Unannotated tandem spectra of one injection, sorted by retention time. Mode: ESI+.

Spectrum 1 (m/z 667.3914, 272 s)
243.1460 69
232.1241 71
221.1327 235
199.1219 172
188.0997 168
177.1088 652
168.1033 68
166.0881 68
155.0954 274
146.0908 178
144.0741 127
133.0831 999
131.0676 91
124.0781 202
117.0893 73
102.0652 198
89.0577 479
87.0420 70

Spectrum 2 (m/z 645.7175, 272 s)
643.9958 999
643.3069 79
613.3204 86
394.2055 78
265.1566 99
221.1326 277
199.1195 119
188.1000 331
177.1086 375
166.0848 228
155.0996 72
144.0733 366
133.0840 512
131.0662 78
124.0785 77
102.0647 195
89.0590 308
80.0542 97

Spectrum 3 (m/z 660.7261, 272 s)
254.1332 126
232.1271 162
221.1311 153
210.1100 267
199.1220 147
188.0999 332
177.1084 829
166.0863 440
155.0973 132
146.0916 113
144.0744 503
134.0830 93
133.0829 999
131.0677 156
124.0775 280
90.0623 111
89.0581 688
87.0431 131

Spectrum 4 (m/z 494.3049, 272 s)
491.2758 64
221.1335 86
188.0985 136
180.0994 79
177.1070 491
175.0910 53
166.0870 217
155.0934 110
146.0930 77
144.0735 271
133.0825 999
131.0670 80
124.0783 305
102.0652 382
89.0582 727
87.0417 112
80.0521 72
73.0265 129

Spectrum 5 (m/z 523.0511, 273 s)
521.5322 165
521.2839 96
232.1289 97
221.1376 179
210.1145 156
188.1013 204
177.1110 470
166.0882 342
155.0992 92
146.0927 159
144.0765 482
133.0850 999
124.0796 294
102.0676 233
89.0595 699
87.0450 87
80.0544 171
73.0292 102

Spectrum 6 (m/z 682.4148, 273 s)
265.1602 108
232.1277 95
221.1369 182
219.1216 102
210.1163 131
199.1237 154
188.1018 201
177.1109 675
166.0883 107
155.0974 323
146.0936 155
144.0751 143
133.0851 999
131.0702 101
124.0790 267
102.0664 109
89.0590 551
87.0438 138

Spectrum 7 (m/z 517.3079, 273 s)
481.2591 71
221.1374 103
210.1139 83
188.1024 102
177.1117 432
166.0879 276
155.0980 79
146.0935 155
144.0765 285
134.0883 119
133.0852 999
131.0680 77
124.0800 275
102.0670 306
89.0592 587
87.0438 117
80.0538 99
73.0287 79

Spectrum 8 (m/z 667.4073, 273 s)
265.1632 116
249.1203 83
221.1371 181
199.1236 159
188.1021 122
178.1142 84
177.1111 865
175.0965 128
155.0989 344
146.0941 127
134.0875 108
133.0850 999
131.0703 127
124.0803 349
111.0732 82
102.0667 281
89.0593 482
87.0447 139

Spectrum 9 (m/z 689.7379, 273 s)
657.3622 72
265.1632 152
254.1426 84
243.1478 123
232.1280 116
221.1361 216
210.1142 144
199.1254 133
188.1021 407
177.1121 566
166.0898 308
155.0992 152
146.0916 164
144.0749 274
133.0853 999
124.0802 262
89.0599 466
87.0445 137

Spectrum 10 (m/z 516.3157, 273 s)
254.1426 90
232.1255 134
221.1363 141
210.1125 100
188.1018 193
178.1149 115
177.1113 536
168.1052 92
166.0889 238
155.0975 75
146.0909 188
144.0764 374
133.0851 999
124.0807 410
102.0661 318
89.0592 622
87.0438 102
80.0540 177

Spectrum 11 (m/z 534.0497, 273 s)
534.0425 326
532.5383 109
393.2088 99
254.1421 144
232.1277 99
221.1394 181
210.1145 145
188.1023 420
177.1112 517
166.0891 474
146.0933 166
144.0760 563
134.0854 93
133.0850 999
124.0790 195
102.0675 155
89.0595 555
80.0536 129

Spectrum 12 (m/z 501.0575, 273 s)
375.1533 219
265.1635 76
232.1415 86
192.0657 72
177.1126 475
166.0876 144
155.0955 107
146.0932 143
144.0761 102
142.0897 86
133.0849 999
124.0807 414
102.0671 494
89.0587 520
87.0429 121
80.0552 338
73.0298 113
58.0415 73

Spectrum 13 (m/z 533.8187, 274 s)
221.1391 146
210.1157 55
199.1241 63
188.1036 90
177.1125 449
168.1067 78
166.0901 107
155.0989 150
146.0946 169
144.0765 228
133.0860 999
131.0711 58
124.0809 398
102.0679 352
89.0601 686
87.0439 81
80.0551 154
73.0295 145

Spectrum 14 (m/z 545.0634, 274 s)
481.2645 107
421.2349 179
254.1445 87
232.1305 115
221.1384 298
210.1166 198
188.1035 228
177.1122 547
166.0898 406
155.0998 128
146.0936 164
144.0767 488
133.0861 999
124.0806 356
102.0675 180
89.0602 673
80.0547 135
73.0288 140

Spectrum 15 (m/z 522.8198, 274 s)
221.1389 100
210.1153 71
199.1254 73
188.1022 78
177.1123 500
166.0901 132
155.0997 199
146.0928 199
144.0766 83
134.0899 62
133.0865 999
124.0815 413
117.0922 76
102.0673 367
89.0599 603
87.0446 61
80.0550 114
73.0284 185

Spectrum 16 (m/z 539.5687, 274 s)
437.2356 64
232.1283 80
221.1381 99
210.1166 112
188.1025 159
177.1129 491
166.0904 278
155.0985 126
146.0937 178
144.0776 347
134.0890 67
133.0860 999
124.0813 358
117.0928 61
102.0675 287
89.0599 618
80.0554 130
73.0282 92

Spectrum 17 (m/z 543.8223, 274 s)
421.2430 76
232.1305 109
221.1366 190
210.1161 131
188.1032 151
177.1123 523
168.1068 98
166.0901 293
155.0988 98
146.0940 181
144.0767 318
134.0900 77
133.0857 999
124.0809 330
117.0922 76
102.0673 237
89.0600 636
80.0546 123

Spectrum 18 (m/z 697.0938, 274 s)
254.1428 92
243.1526 87
233.1320 72
221.1386 350
188.1011 128
177.1126 738
175.0944 153
166.0887 300
155.0994 240
146.0930 160
134.0916 82
133.0857 999
131.0721 83
124.0804 396
117.0919 140
113.0614 72
102.0684 134
89.0602 696

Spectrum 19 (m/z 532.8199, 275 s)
221.1394 141
210.1199 58
190.1212 66
188.1041 78
177.1118 550
166.0905 105
155.0999 167
146.0932 189
144.0768 101
134.0898 61
133.0867 999
131.0714 54
124.0809 371
102.0676 329
89.0599 756
87.0442 138
80.0549 173
73.0293 145

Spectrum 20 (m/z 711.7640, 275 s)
265.1637 77
232.1297 95
221.1390 232
210.1145 108
199.1252 159
188.1018 122
178.1173 85
177.1131 599
168.1069 129
166.0889 178
155.0978 284
146.0942 196
134.0908 79
133.0858 999
124.0806 149
117.0906 110
102.0682 184
89.0594 336

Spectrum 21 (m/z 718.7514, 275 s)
718.7416 294
353.2146 134
327.2043 113
303.1745 102
254.1434 154
232.1313 160
221.1373 207
210.1161 233
199.1264 134
188.1030 209
177.1125 658
166.0896 236
146.0951 228
144.0774 232
133.0858 999
124.0812 299
89.0605 644
87.0461 170

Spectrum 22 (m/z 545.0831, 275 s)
421.2345 111
221.1401 127
188.1030 95
177.1126 523
168.1069 82
166.0896 118
155.0990 122
146.0939 185
144.0773 109
134.0901 53
133.0859 999
124.0807 437
102.0676 346
90.0623 49
89.0596 716
87.0442 88
80.0545 212
73.0286 168

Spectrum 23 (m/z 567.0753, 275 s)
565.5528 155
565.3082 90
393.2133 84
254.1433 160
232.1301 171
221.1388 252
210.1173 209
188.1040 413
178.1163 105
177.1122 495
166.0902 595
146.0945 171
144.0779 522
133.0861 999
124.0807 308
102.0676 273
89.0598 680
80.0548 83

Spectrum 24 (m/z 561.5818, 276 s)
254.1427 93
232.1296 112
221.1384 147
210.1164 134
188.1039 154
177.1116 446
168.1062 112
166.0901 315
155.1004 80
146.0932 200
144.0776 355
133.0857 999
124.0806 303
102.0675 190
89.0602 490
87.0444 61
80.0548 64
73.0296 83

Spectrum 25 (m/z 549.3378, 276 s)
221.1389 118
210.1141 126
190.1179 73
188.1027 165
178.1145 68
177.1122 309
166.0895 267
155.0996 157
146.0926 165
144.0761 339
137.0627 106
133.0860 999
131.0726 69
124.0810 443
102.0680 254
89.0603 570
87.0450 139
80.0543 110

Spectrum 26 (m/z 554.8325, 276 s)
221.1383 129
188.1035 83
177.1127 410
175.0955 60
166.0903 109
155.0987 162
146.0938 225
144.0775 126
134.0903 99
133.0862 999
124.0811 464
117.0909 52
111.0725 56
102.0675 349
89.0599 621
87.0437 81
80.0545 204
73.0290 81

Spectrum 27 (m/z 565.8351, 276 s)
232.1288 87
221.1383 176
210.1170 111
188.1031 114
177.1121 482
168.1062 95
166.0903 280
155.0995 115
146.0940 281
144.0777 271
134.0887 81
133.0862 999
124.0803 375
102.0681 299
89.0600 667
87.0452 80
80.0545 129
73.0291 95

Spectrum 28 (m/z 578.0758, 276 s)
578.0709 410
254.1416 91
232.1290 125
221.1382 217
210.1164 195
188.1040 368
177.1132 594
168.1055 93
166.0901 528
155.1007 96
146.0942 114
144.0769 435
134.0895 93
133.0860 999
124.0805 320
102.0680 261
89.0599 579
80.0550 77

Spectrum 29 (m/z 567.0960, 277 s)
221.1389 116
199.1270 86
188.1018 92
177.1125 565
175.0965 64
168.1066 72
166.0907 163
155.0993 127
146.0940 240
144.0767 135
134.0893 72
133.0862 999
124.0810 470
102.0677 293
89.0599 594
87.0442 92
80.0552 138
73.0284 108

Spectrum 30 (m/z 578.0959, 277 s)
221.1382 164
210.1164 123
199.1251 94
188.1033 183
177.1120 517
168.1086 72
166.0910 150
155.0991 233
146.0931 204
144.0763 123
133.0860 999
131.0700 64
124.0808 377
102.0677 351
89.0602 539
87.0439 113
80.0549 103
73.0289 73

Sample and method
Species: Homo sapiens
MS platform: maXis
Material: feces
Clinical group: ulcerative colitis
Title: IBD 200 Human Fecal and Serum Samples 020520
